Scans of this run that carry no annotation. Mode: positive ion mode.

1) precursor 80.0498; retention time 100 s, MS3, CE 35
mz,intensity
80.0497,100
53.0388,16
64.4740,2

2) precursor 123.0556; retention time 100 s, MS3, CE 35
mz,intensity
80.0500,100
123.0556,94
78.0338,18
96.0444,18
108.3515,11
78.8995,11
120.5904,11

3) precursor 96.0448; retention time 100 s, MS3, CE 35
mz,intensity
96.0443,100
78.0341,35
56.6965,9
80.6101,8
76.8800,8
60.5701,8
60.0072,7

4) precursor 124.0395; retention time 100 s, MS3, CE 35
mz,intensity
124.0395,100
80.0499,46
78.0341,28
96.0449,9
57.7854,3
110.4375,3
103.9274,3

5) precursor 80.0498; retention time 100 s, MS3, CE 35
mz,intensity
80.0498,100
53.0388,19
51.6379,2
60.3312,1
70.2488,1

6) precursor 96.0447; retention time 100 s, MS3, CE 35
mz,intensity
96.0446,100
78.0343,18
68.0498,12
83.4788,3
65.8885,3

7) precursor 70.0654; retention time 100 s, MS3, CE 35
mz,intensity
70.0653,100
59.2747,4

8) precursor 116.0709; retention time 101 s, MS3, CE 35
mz,intensity
69.5993,100
65.8004,97
76.1968,95

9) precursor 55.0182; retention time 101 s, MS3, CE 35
mz,intensity
55.3955,100

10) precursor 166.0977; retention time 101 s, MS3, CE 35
mz,intensity
166.0979,100
97.0760,34
80.0499,17
56.0497,15
70.0658,12
121.0760,11
54.0343,10
123.0560,6
57.5557,6

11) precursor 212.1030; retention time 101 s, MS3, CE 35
mz,intensity
166.0976,100
212.1037,27
178.2980,13
178.2647,12
148.1753,10
132.1367,6
63.6133,5

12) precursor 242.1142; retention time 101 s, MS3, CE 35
mz,intensity
148.1723,100
52.1797,77
109.4816,76
59.7673,76
55.0228,75

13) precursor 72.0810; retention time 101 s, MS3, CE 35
mz,intensity
72.0810,100
70.0653,21
57.0575,18
56.0498,13
55.0545,6
56.5800,1

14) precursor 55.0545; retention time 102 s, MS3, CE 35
mz,intensity
50.3961,100
52.5361,95
52.7213,91
50.2432,89
55.0552,74

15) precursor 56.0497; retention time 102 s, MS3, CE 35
mz,intensity
56.0497,100

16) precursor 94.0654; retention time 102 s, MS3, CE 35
mz,intensity
94.0652,100
53.0392,5

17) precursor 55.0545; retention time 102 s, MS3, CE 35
mz,intensity
52.4732,100

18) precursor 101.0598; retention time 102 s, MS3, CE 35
mz,intensity
55.0546,100
68.1616,51
74.8706,43

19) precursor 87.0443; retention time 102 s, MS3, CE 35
mz,intensity
64.1149,100
80.5595,84

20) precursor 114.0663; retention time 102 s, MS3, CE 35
mz,intensity
72.0447,100
114.0671,100
55.0182,93
96.1483,32
57.4190,30

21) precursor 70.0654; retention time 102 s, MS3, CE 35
mz,intensity
70.0655,100

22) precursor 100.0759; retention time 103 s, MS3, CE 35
mz,intensity
100.0760,100
56.0497,44
82.0654,9
55.0546,8
72.0812,6

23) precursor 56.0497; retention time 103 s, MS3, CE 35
mz,intensity
56.0497,100
50.7847,18

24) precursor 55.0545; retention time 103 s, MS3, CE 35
mz,intensity
50.6682,100
51.1609,100
50.6493,92
52.1246,85
50.9778,79

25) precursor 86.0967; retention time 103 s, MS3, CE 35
mz,intensity
86.0601,100
86.0964,78

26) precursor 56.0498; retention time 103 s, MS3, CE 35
mz,intensity
50.1579,100
53.1763,97
54.1305,85
52.8262,83

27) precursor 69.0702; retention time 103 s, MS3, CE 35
mz,intensity
54.5620,100
61.8994,96
52.2903,89
62.2963,85
53.0298,85
57.9817,82
53.7894,82
52.1514,81
51.8931,80
59.2076,77
51.1185,77

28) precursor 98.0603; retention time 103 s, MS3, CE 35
mz,intensity
69.0339,100
70.0653,89
68.0495,24
98.0605,20
83.2877,18
68.8467,15
61.0692,15

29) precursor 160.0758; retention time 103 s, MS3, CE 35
mz,intensity
160.0756,100
132.0799,29
115.0548,24
80.4309,17
86.3065,15
51.2454,15

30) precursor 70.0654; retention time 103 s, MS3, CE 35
mz,intensity
70.0655,100
51.0234,19

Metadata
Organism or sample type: Homo sapiens
Instrument: Thermo Fusion Tribrid Orbitrap
Study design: Untargeted metabolomics of human feces was used to find candidate activators of the aryl hydrocarbon receptor produced by gut microbiota. Feces came from people at risk for cardiovascular disease in a crossover feeding trial with defined diets.
Sample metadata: material: feces; extract: 80% methanol with 0.1% formic acid; chromatography: Reversed phase; BEH C18 column (2.1 × 100 mm, 1.7 µm particle size; ); treatment: defined diet
Title: Global profiling for human feces
Accession: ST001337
